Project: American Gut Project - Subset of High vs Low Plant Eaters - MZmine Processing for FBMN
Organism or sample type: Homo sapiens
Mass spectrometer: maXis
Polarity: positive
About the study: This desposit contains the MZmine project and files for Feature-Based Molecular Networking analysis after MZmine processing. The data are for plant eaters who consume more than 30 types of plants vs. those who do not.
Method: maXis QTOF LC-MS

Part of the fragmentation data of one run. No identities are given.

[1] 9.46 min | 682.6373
81.0679 7
119.0848 12
123.1131 6
155.1452 6
187.1466 6
192.1784 7
204.1731 5
245.2310 6
250.2573 6
255.2125 7
262.2577 29
263.2584 5
264.2216 5
280.2654 40
287.2029 5
298.2742 17
299.2567 14
311.2934 13
366.3766 15
384.3910 9
428.3138 6
519.4767 5
610.5109 6
620.4157 6
623.0817 7
628.5911 5
644.5821 6
646.6213 10
647.6489 5
664.6194 100
665.4787 5
665.6237 27
679.4166 5
679.5917 6
680.6118 14
682.6273 41

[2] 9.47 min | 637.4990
87.0410 3
89.0564 3
127.0356 2
155.0876 2
198.1872 3
203.1778 2
227.1994 14
243.2131 2
309.2789 5
310.2785 3
311.2965 5
323.2599 3
323.3018 2
344.3203 2
364.3970 3
396.3403 2
437.3185 2
503.3088 3
535.4608 3
581.5463 2
605.5384 2
632.5038 1
635.4016 2
637.4985 100

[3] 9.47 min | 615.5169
83.0829 4
121.1119 4
144.1081 4
171.1354 5
181.1195 3
204.1074 6
227.1209 7
227.1996 100
228.2050 21
229.2039 5
230.0194 3
255.2301 77
255.9610 3
256.2381 5
258.1851 3
283.0045 3
283.2644 92
283.6859 2
284.2691 29
311.2983 12
357.2701 3
506.8757 2
515.3171 3
559.4539 3
612.5007 4
613.3503 9
613.4227 4

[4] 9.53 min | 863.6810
81.0711 2
85.1021 3
89.0581 2
113.0258 2
117.0858 2
149.1268 2
171.0046 2
227.1994 64
228.2000 15
255.2313 100
256.2362 14
283.2631 88
284.2664 15
285.2643 3
295.2568 2
311.2933 67
312.2976 10
355.3280 2
387.2921 2
434.2490 2
505.2155 4
533.2616 3

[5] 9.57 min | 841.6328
133.0872 1
255.2382 1
256.2348 3
283.2596 3
284.2610 1
312.3010 2
599.9534 1
613.4268 1
836.1844 1
837.6702 1
838.7014 1
841.6349 100

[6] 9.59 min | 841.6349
227.2005 1
228.2032 1
255.2306 1
256.2345 1
283.2640 1
284.2657 1
311.2939 1
312.2959 1
837.6927 2
838.6837 1
841.6360 100

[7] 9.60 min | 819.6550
87.0448 3
177.1102 3
189.1516 2
225.1854 2
227.2003 96
228.2041 18
233.1853 3
255.2312 83
256.2348 14
257.2405 4
281.1055 2
283.2616 99
283.3093 2
284.2694 13
311.2950 100
312.3009 14
316.2643 3
437.2613 2
491.4865 2
495.2632 2
636.6051 3

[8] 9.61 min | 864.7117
123.1128 3
227.2018 19
228.1995 4
255.2319 37
256.2324 10
283.2640 7
284.2690 3
300.2831 3
309.2738 21
310.2782 5
311.2964 22
312.3012 4
313.3003 7
365.1290 3
403.1893 4
403.3146 6
406.2186 5
416.2102 3
417.2086 7
420.2285 3
431.1840 10
432.1925 4
433.2377 11
445.2054 12
446.2039 4
447.2181 10
460.2178 8
461.2369 15
505.2197 7
533.2574 26
534.2551 4
549.2452 3
592.2664 4
593.2789 25
862.6949 12
864.7109 100

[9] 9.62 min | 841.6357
83.0858 1
227.2002 1
228.2026 2
255.2184 1
283.2624 1
309.2884 1
310.2955 1
311.2970 1
312.3030 1
487.8477 1
523.6733 1
531.3481 1
613.4288 1
711.7881 1
837.6776 3
838.6962 3
841.6354 100

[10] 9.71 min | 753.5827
81.0690 1
131.0891 1
164.1109 1
255.2294 1
256.2258 1
283.2590 2
312.2951 1
360.2812 1
443.3209 1
469.3125 1
515.9037 1
525.3842 1
692.5668 1
693.5659 1
705.5459 1
709.3612 1
731.0428 1
735.3497 1
739.2540 1
749.6293 2
750.5483 1
750.6534 1
751.4739 1
751.6332 1
753.5839 100

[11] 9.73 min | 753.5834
309.2796 1
750.6185 1
751.4960 1
751.5870 1
753.5823 100

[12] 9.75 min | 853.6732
178.1044 1
255.2356 1
262.2524 1
283.2803 1
284.2759 1
311.2970 2
312.2968 1
313.2952 1
560.3277 1
594.2673 1
615.7370 1
753.4726 1
763.4540 1
808.0223 1
837.2328 1
838.4259 1
849.6462 2
850.6434 4
851.5352 1
851.6157 1
851.6873 1
851.8026 1
852.1263 1
853.6724 100

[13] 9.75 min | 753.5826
156.1042 1
255.2180 1
311.2926 1
311.3340 1
335.2520 1
469.3029 1
525.7632 1
534.9748 1
749.6440 1
750.6288 2
751.4610 1
753.5837 100

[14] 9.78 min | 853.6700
283.2606 1
311.3025 1
312.2954 1
849.7222 1
850.6780 1
850.7247 1
853.6718 100

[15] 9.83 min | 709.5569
81.0298 1
87.0415 1
124.0785 1
135.0197 1
179.1792 1
263.0100 1
283.2671 1
309.2794 1
325.3116 1
455.3252 1
510.3844 1
513.3301 1
536.5372 1
585.6189 1
589.1212 1
648.2697 1
652.2283 1
690.7029 1
692.6790 1
706.3918 1
707.0134 1
707.6060 1
707.6871 1
708.0190 1
709.5558 100

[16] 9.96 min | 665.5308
84.0509 1
109.1003 1
117.0877 1
146.1125 1
147.1168 1
169.1336 1
185.9629 1
252.2637 2
255.2266 1
262.2510 2
264.2662 2
268.3054 1
280.2732 1
295.2101 1
297.2394 1
309.2737 2
335.2331 1
347.2846 1
382.2592 1
400.3022 1
409.2971 1
437.2728 1
439.2012 1
481.8435 1
551.3292 2
575.4987 1
575.6780 1
607.3984 1
630.6084 1
648.6254 1
650.6597 1
656.1138 1
662.6021 2
663.4235 4
663.4717 2
665.5314 100

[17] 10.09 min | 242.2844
90.9469 10
99.1172 7
131.8756 8
155.9752 8
177.9770 8
182.8804 4
190.8770 5
206.8677 4
210.9014 3
218.8794 8
226.8990 10
231.8931 14
232.9002 5
233.9230 7
234.9118 5
236.8776 10
237.8770 5
242.2845 100

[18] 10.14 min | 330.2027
79.0404 5
83.0586 10
99.1173 7
102.0031 10
118.0941 7
124.0856 79
125.0848 7
132.9555 8
133.0879 8
136.0811 5
148.0879 18
149.1284 8
165.1141 56
166.1052 10
186.8806 7
195.8834 7
196.8704 7
198.9041 6
206.1340 7
207.1225 100
208.1295 21
230.1381 15
231.1243 10
236.8799 11
245.9590 6
254.8884 7
264.8015 8
264.8686 6
275.8410 6
282.8826 5
283.8820 7
285.1224 7
285.9015 7
301.1339 9
308.8997 5
330.2076 6

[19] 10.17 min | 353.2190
79.0541 9
89.0567 5
92.9477 10
97.0619 7
101.9867 8
116.9687 8
124.0852 12
126.0759 6
130.9982 6
131.9618 9
139.8910 8
140.1081 5
148.0900 52
155.0328 8
163.9681 8
174.9873 9
187.0227 8
202.1044 9
209.0851 7
218.0329 7
221.8717 9
223.1040 5
230.1401 100
234.8857 6
241.1054 5
243.0554 5
268.0609 8
271.7972 11
288.8584 9
289.7708 7
310.3176 5
316.8461 6
331.9711 6
335.2710 11
351.2182 6
351.2433 6

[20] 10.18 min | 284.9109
81.0674 20
85.1005 16
107.0832 23
110.0577 22
115.9591 15
116.9703 62
120.0760 14
122.0945 22
124.0828 12
131.9713 15
134.0772 22
145.0107 14
160.1179 15
162.1069 13
177.1667 31
207.8656 15
215.8829 21
226.9005 16
228.8981 34
229.8941 18
231.1182 26
232.9089 13
235.8940 12
243.2351 20
246.9054 36
251.9034 36
256.8898 37
260.8325 12
260.9059 15
261.8941 100
265.2621 20
270.8893 13
275.1574 12
279.1428 20
279.9429 16
283.1701 13

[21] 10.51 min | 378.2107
138.9821 15
141.0012 14
146.9904 15
151.1501 13
175.0237 18
185.9941 13
187.0040 11
203.0577 10
205.0953 11
227.1970 17
228.0490 10
229.0501 15
242.8687 19
243.0752 11
247.8300 16
255.0784 19
269.0856 14
278.8594 16
309.1136 11
311.8293 12
322.8357 11
325.7933 12
329.8276 15
331.8577 20
332.1428 14
333.1591 15
334.1526 18
335.1633 43
336.1714 12
337.1740 20
337.2019 25
353.1827 42
353.8454 19
354.1953 12
355.1933 100
356.2007 54

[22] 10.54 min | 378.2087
138.9884 16
149.0045 8
152.0291 8
152.9972 11
161.0178 8
165.0002 12
174.9819 8
179.8771 8
185.0104 8
201.8618 8
204.9631 10
221.0531 9
224.8970 9
232.8571 9
239.1731 8
241.0550 8
252.8432 8
254.0541 8
259.0595 8
283.1008 9
288.8750 8
326.8292 8
330.8273 8
332.1540 9
333.1468 9
334.1538 13
335.1655 64
337.1806 22
337.3325 14
338.7910 9
353.1738 30
354.8696 9
355.1932 100
356.1847 12
356.3184 8
371.7985 15

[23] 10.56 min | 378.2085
147.9787 10
151.9920 15
158.9907 10
159.9805 15
164.9946 12
189.0302 15
191.0552 11
206.0385 13
215.0369 12
215.7895 11
245.1165 13
264.0812 12
280.8413 12
287.3367 11
287.9534 12
291.1162 12
292.3578 11
306.8741 12
308.8576 13
314.1324 13
328.3235 10
333.1676 28
334.1539 18
335.1656 24
335.8240 12
336.1703 23
337.1765 13
338.1798 20
344.9970 14
351.1855 20
353.1780 39
355.1937 100
356.1920 22
357.1930 12
366.8811 16
375.1895 11

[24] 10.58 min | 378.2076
81.0679 8
151.0248 11
152.9968 16
155.0127 9
165.0383 9
176.0141 8
186.0129 12
186.9377 10
187.8593 8
201.0409 10
227.1917 14
228.2000 14
255.0663 11
255.3159 14
271.0963 12
280.8545 11
281.1026 8
284.8719 9
304.0959 11
307.9045 12
314.1428 10
316.8283 8
323.8671 10
324.8244 10
329.9170 8
331.8726 12
332.8647 9
334.8054 9
335.1662 34
336.1763 12
353.1802 22
354.1915 10
355.1922 100
356.1945 19
375.2054 10
378.2120 14

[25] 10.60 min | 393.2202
83.0842 12
114.9858 17
125.9939 13
148.9893 11
149.0235 27
149.9933 11
161.0650 14
165.0396 22
173.0031 13
175.0193 12
189.0071 13
197.1883 13
215.9023 12
226.8990 12
227.0336 13
233.9017 15
269.1003 18
274.8195 13
282.9025 12
287.7852 12
290.3145 12
304.8133 12
307.9847 12
312.8296 12
327.1610 29
329.1801 43
330.1859 17
330.8451 13
332.1292 22
337.7281 13
342.8170 12
342.8593 15
347.1889 100
348.1914 17
365.2009 36
383.7825 12

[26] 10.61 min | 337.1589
81.0704 19
127.9431 15
138.9912 15
143.0138 17
146.9869 17
151.9944 16
162.9942 25
168.9964 23
179.0525 36
180.0580 15
185.9939 14
195.0168 14
203.0608 22
203.9420 14
215.0309 15
221.0254 19
225.8840 19
233.8201 15
243.0702 25
268.0791 18
270.0887 14
273.8686 16
278.8628 14
279.9056 27
291.1245 91
297.8534 26
307.1469 31
309.1322 78
310.1428 32
311.1374 17
312.1420 20
314.1395 36
331.8337 18
332.1324 16
333.1394 27
335.1643 100

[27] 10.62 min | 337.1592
126.9668 18
159.0115 24
160.9685 18
165.0009 17
169.0028 22
179.0142 18
179.9043 20
197.0759 19
206.0073 21
212.9182 19
220.0637 20
221.8624 21
226.8889 24
235.0591 18
242.8243 18
248.8410 25
256.0715 20
270.0925 21
273.1117 17
289.8774 38
291.1261 100
291.8638 20
294.8400 26
296.9203 26
299.1152 27
300.8552 20
309.1336 32
309.9023 19
314.1355 27
315.1387 23
316.1417 20
316.8914 17
329.8263 20
331.8700 22
333.1538 17
335.1673 47

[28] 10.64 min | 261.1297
88.0743 9
95.0849 9
116.8728 8
127.8873 9
145.9978 11
160.9698 13
161.8872 20
170.9383 6
175.9250 17
188.9576 6
193.0512 14
197.8985 14
199.8751 9
203.9210 9
214.9339 8
217.8528 12
229.8060 11
244.0349 7
254.8843 19
261.1320 100

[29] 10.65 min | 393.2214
131.9856 10
138.9803 10
143.0128 11
145.0824 13
146.9907 11
149.0233 18
150.9967 12
165.9722 10
183.0161 14
184.9884 14
188.9963 12
203.9361 11
237.0250 10
242.0669 11
254.0945 12
262.1344 14
262.8393 10
267.9741 12
276.8044 11
285.0271 11
307.1344 25
315.8451 10
316.8247 10
321.8395 12
325.1422 26
327.1537 14
329.1764 28
330.1805 11
331.1761 12
347.1913 100
348.1914 38
365.1998 56
366.1998 16
371.1990 14
376.3321 13
382.2809 10

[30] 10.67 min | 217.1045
102.9464 15
106.9638 13
117.9344 13
125.9633 14
131.9724 21
139.0385 14
141.9525 18
149.9599 15
156.9757 14
163.9085 19
171.9229 13
175.0104 5
175.9738 13
185.9799 12
191.0286 6
193.9849 25
205.8551 5
209.0719 13
215.0816 8
217.1020 100
